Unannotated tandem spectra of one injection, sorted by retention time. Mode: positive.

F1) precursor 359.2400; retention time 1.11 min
359.2373=999; 86.0970=813; 147.0764=797;
129.1024=608; 84.0813=597; 130.0500=443;
225.1710=352; 185.1648=343; 84.0450=190;
161.0920=159

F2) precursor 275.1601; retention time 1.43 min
84.0814=999; 275.1568=864; 115.0393=840;
211.1077=588; 129.1024=504; 144.1020=432;
86.0970=325; 183.1129=171; 243.1340=153;
87.1002=136

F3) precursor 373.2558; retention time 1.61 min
373.2531=999; 86.0970=614; 161.1284=342;
84.0813=296; 144.1019=288; 225.1709=252;
157.1335=222; 129.1023=211; 185.1648=189;
172.1080=178

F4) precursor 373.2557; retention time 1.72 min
373.2521=999; 86.0970=776; 161.1284=464;
84.0814=408; 144.1019=400; 225.1710=352;
129.1024=291; 185.1649=251; 112.0872=168;
183.1492=125

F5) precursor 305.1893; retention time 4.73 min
132.0842=999; 84.0813=372; 305.1885=136;
86.0969=32; 120.0810=31

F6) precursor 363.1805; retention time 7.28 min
345.1699=999; 363.1791=993; 303.1590=646;
331.1551=588; 285.1501=534; 81.0705=523;
165.0549=520; 109.0653=471; 133.1013=464;
219.1013=459

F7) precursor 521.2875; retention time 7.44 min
86.0970=999; 119.0858=978; 95.0860=917;
201.0678=891; 147.0806=835; 109.1015=808;
189.0910=804; 133.1013=801; 107.0859=791;
93.0704=751

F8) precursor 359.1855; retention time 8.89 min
173.0962=999; 359.1837=923; 309.1485=654;
299.1640=550; 281.1536=531; 327.1592=404;
93.0704=394; 81.0705=361; 119.0858=329;
131.0856=321

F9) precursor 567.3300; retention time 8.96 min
189.0910=999; 143.0856=884; 119.0858=878;
275.1043=772; 133.1013=760; 147.0806=754;
93.0704=673; 95.0860=650; 161.0961=643;
129.0699=619

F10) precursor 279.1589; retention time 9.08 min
159.1169=999; 247.1328=789; 219.1379=758;
187.1117=567; 279.1573=558; 163.1117=359;
129.0548=334; 229.1223=231; 131.0857=179;
201.1273=175

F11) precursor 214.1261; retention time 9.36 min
102.0012=999; 214.1260=504

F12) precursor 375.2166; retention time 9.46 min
311.1641=999; 375.2146=850; 269.1536=700;
157.1012=567; 143.0703=503; 115.0757=498;
217.1223=424; 93.0704=320; 185.0962=319;
145.1013=318

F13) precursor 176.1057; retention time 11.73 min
135.0793=999; 176.1059=543; 134.0715=402;
94.0531=136; 82.0532=134; 153.0898=88;
108.0685=60; 95.0611=50; 93.0452=48;
161.0821=31

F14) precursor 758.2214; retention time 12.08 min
299.0617=999; 359.0291=341; 91.0581=339;
167.0556=283; 239.0947=269; 149.0452=247;
225.0428=215; 415.0364=149; 281.0501=146;
344.9763=146

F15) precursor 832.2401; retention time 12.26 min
355.0701=999; 299.0617=927; 91.0580=544;
239.0949=522; 285.0100=398; 167.0556=327;
359.0285=248; 221.0850=232; 225.0435=219;
149.0453=200

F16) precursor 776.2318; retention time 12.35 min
355.0700=999; 299.0617=928; 91.0579=689;
285.0097=618; 359.0285=590; 223.0637=331;
225.0430=262; 371.1014=262; 167.0555=238;
429.0892=231

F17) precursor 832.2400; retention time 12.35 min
355.0701=999; 299.0617=892; 91.0580=611;
239.0948=432; 285.0099=340; 359.0293=281;
167.0555=265; 221.0847=216; 225.0430=209;
149.0451=202

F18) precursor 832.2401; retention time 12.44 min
355.0699=999; 299.0617=839; 239.0952=507;
91.0579=504; 285.0096=390; 167.0555=320;
359.0292=269; 221.0846=218; 225.0433=205;
149.0449=157

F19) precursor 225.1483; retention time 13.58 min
123.1171=999; 109.1015=996; 225.1471=969;
85.0290=912; 207.1380=688; 165.0910=572;
147.0806=560; 189.1275=557; 147.1170=543;
143.0259=494

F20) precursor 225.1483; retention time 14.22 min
123.1171=999; 109.1016=893; 85.0290=870;
225.1472=853; 207.1378=777; 189.1274=620;
165.0910=558; 143.0258=545; 147.0804=504;
147.1170=497

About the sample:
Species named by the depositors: Lingulodinium
MS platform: Q Exactive
Sample: material: seawater dissolved organic matter (PPL extracted); setting: coastal pier, red tide bloom; method: positive mode
Data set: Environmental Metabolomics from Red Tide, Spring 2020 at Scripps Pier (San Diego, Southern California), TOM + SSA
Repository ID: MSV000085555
